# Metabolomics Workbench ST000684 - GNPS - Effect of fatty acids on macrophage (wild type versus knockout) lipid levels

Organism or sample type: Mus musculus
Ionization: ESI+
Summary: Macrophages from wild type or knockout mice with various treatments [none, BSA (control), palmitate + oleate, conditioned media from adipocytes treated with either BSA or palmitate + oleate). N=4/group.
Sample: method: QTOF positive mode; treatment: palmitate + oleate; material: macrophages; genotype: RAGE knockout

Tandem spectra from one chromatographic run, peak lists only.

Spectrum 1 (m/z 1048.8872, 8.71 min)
strong (>30%): 658.6176
medium (5-30%): 413.2714 625.5140 625.5357 766.5280 766.5512 907.7772
weak (<5%): 577.5463 657.6555 766.5959 792.5572 792.5964 989.3665

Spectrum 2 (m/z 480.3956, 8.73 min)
strong (>30%): 88.1124 480.3973
medium (5-30%): 89.1159 167.9956
weak (<5%): 90.1184 339.2904 372.9771 439.3328 445.2897 462.2437 462.2618 462.3735 463.3908 463.4103

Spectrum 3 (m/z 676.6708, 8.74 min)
strong (>30%): 417.3365 641.5862 659.5979
medium (5-30%): 343.3001 419.3533
weak (<5%): 390.3090 391.3170

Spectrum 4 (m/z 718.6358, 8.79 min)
strong (>30%): 577.5175 603.5323 718.6271
medium (5-30%): 341.3059 417.3389 683.5961 701.6076
weak (<5%): 343.2990 369.3299 389.3104 419.2563 701.4889 701.5258

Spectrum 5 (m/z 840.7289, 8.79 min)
strong (>30%): 655.5610 660.6625 822.7138 840.7259
medium (5-30%): 264.2657 292.2948 642.6560 678.6762
weak (<5%): 656.5604 775.5421 782.5687

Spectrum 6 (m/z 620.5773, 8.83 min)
strong (>30%): 254.2837 602.6209
medium (5-30%): 266.2843 272.2924
weak (<5%): 354.3718 378.3719 525.2079 603.5850

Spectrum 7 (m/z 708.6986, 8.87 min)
strong (>30%): 708.6965
medium (5-30%): 59.0631 632.6320
weak (<5%): 264.2690 409.3272 650.6408 706.4435

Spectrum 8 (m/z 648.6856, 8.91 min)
strong (>30%): 648.6774
medium (5-30%): 264.2686 280.2657 280.3219 630.6160
weak (<5%): 268.3168 279.3209 282.2774 298.2751 298.3318 368.3838 612.6141 630.6471 630.6761

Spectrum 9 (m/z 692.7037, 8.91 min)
strong (>30%): 577.5178 692.7030
medium (5-30%): 59.0628 301.1415 413.2690 414.2710
weak (<5%): 302.1412 578.5231 591.6359 616.6381 634.6465 675.4982

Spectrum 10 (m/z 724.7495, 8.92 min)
strong (>30%): 724.7481
medium (5-30%): 59.0617 361.2749 364.2640 633.6396 664.4545 707.5091
weak (<5%): 74.0976 264.2614 608.4037 632.6351 648.6978 651.6462 663.4428

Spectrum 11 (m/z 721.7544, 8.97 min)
strong (>30%): 721.7524
medium (5-30%): 88.1123 339.2889 397.2749 422.3688 634.6475 686.6163
weak (<5%): 59.0628 340.2924 421.3676 580.5377 606.5369 606.5607 704.6263

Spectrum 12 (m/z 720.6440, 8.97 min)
strong (>30%): 421.3690 579.5377 605.5458 685.6180 720.6439
medium (5-30%): 339.2900 703.6234
weak (<5%): 184.0731 337.2825 341.3098 525.4913 652.6594 703.6545 703.7390
